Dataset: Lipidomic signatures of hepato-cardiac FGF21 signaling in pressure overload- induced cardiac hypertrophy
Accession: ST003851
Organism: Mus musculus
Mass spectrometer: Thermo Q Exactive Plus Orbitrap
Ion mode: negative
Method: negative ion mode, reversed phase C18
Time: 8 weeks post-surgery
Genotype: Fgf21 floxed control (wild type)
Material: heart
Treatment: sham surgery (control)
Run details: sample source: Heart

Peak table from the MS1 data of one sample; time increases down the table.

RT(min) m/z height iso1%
9.18 182.8606 2.2e5 -
9.18 584.5267 1.3e5 43
9.18 211.8493 1.3e5 -
9.18 161.9124 1.0e5 -
9.18 970.4369 9.8e4 -
9.18 557.0256 6.5e4 -
9.18 665.0445 6.0e4 -
9.19 968.4364 8.8e4 -
9.19 1029.8734 7.0e4 -
9.20 207.8778 1.6e5 -
9.22 204.8782 1.3e5 -
9.22 304.8662 6.9e4 -
9.22 511.0401 6.8e4 -
9.22 156.0654 6.7e4 -
9.22 451.0395 6.2e4 -
9.23 245.8244 2.5e5 -
9.23 334.8557 2.0e5 -
9.23 941.4856 1.7e5 56
9.23 335.8568 1.5e5 -
9.23 198.8636 1.3e5 -
9.23 332.8560 1.2e5 -
9.23 940.4873 7.0e4 -
9.23 235.1449 6.6e4 -
9.25 240.8251 4.2e5 -
9.25 242.8234 2.6e5 -
9.25 333.8568 2.2e5 -
9.25 330.8577 2.0e5 -
9.25 1141.8446 1.8e5 -
9.25 205.8770 1.2e5 -
9.25 216.8532 9.9e4 -
9.25 301.8665 8.7e4 -
9.25 247.8238 7.7e4 -
9.25 1044.8574 7.7e4 59
9.25 202.9929 7.0e4 -
9.25 230.9882 6.8e4 -
9.25 209.8799 6.4e4 -
9.25 218.1293 6.3e4 -
9.27 336.8564 3.7e5 -
9.27 201.8582 2.3e5 -
9.27 248.8258 2.2e5 -
9.27 258.9009 1.7e5 -
9.27 820.5864 1.5e5 66
9.27 338.8581 1.4e5 -
9.27 246.9998 8.7e4 -
9.27 202.8565 7.7e4 -
9.27 305.0233 7.5e4 -
9.27 243.9530 7.0e4 -
9.27 300.9920 6.8e4 -
9.27 215.8454 6.7e4 -
9.27 477.0183 6.1e4 -
9.28 840.6136 1.5e5 49
9.28 200.8505 8.3e4 -
9.28 227.9067 7.6e4 -
9.28 369.0362 6.2e4 -
9.29 199.8503 3.0e5 -
9.29 818.5722 1.4e5 62
9.29 212.9102 9.2e4 -
9.29 337.0299 7.2e4 -
9.31 244.8971 2.7e5 -
9.31 245.8947 1.9e5 -
9.31 183.9163 1.1e5 -
9.31 243.9059 1.1e5 -
9.31 198.9035 9.4e4 -
9.31 217.8777 6.9e4 -
9.31 240.9904 6.1e4 -
9.32 868.6089 2.5e5 50
9.32 203.9402 2.0e5 -
9.32 341.0041 9.4e4 -
9.32 230.9313 7.0e4 -
9.32 161.8883 6.9e4 -
9.34 164.8880 1.0e5 -
9.34 233.9304 8.4e4 -
9.35 202.9389 3.1e5 -
9.35 342.8558 1.1e5 -
9.35 844.5960 1.1e5 -
9.35 726.5458 9.1e4 61
9.35 180.9725 8.3e4 -
9.35 359.8462 7.7e4 -
9.35 770.5720 7.7e4 -
9.35 154.9730 6.5e4 -
9.36 834.6031 1.4e5 -
9.36 234.9293 9.5e4 -
9.36 335.0141 6.4e4 -
9.36 365.0247 6.3e4 -
9.37 197.0023 7.6e4 -
9.40 175.8877 7.6e4 -
9.40 234.9997 6.9e4 -
9.40 341.8580 6.3e4 -
9.41 158.8919 3.3e5 -
9.41 221.1178 7.3e4 -
9.41 368.9997 7.0e4 -
9.41 222.9994 6.2e4 -
9.42 162.8873 8.6e4 -
9.42 835.6068 8.2e4 -
9.42 1029.5390 6.6e4 -
9.43 712.5297 2.3e5 51
9.43 861.5942 9.9e4 -
9.43 214.9931 7.4e4 -
9.43 289.0117 6.7e4 -
9.43 742.6327 6.7e4 -
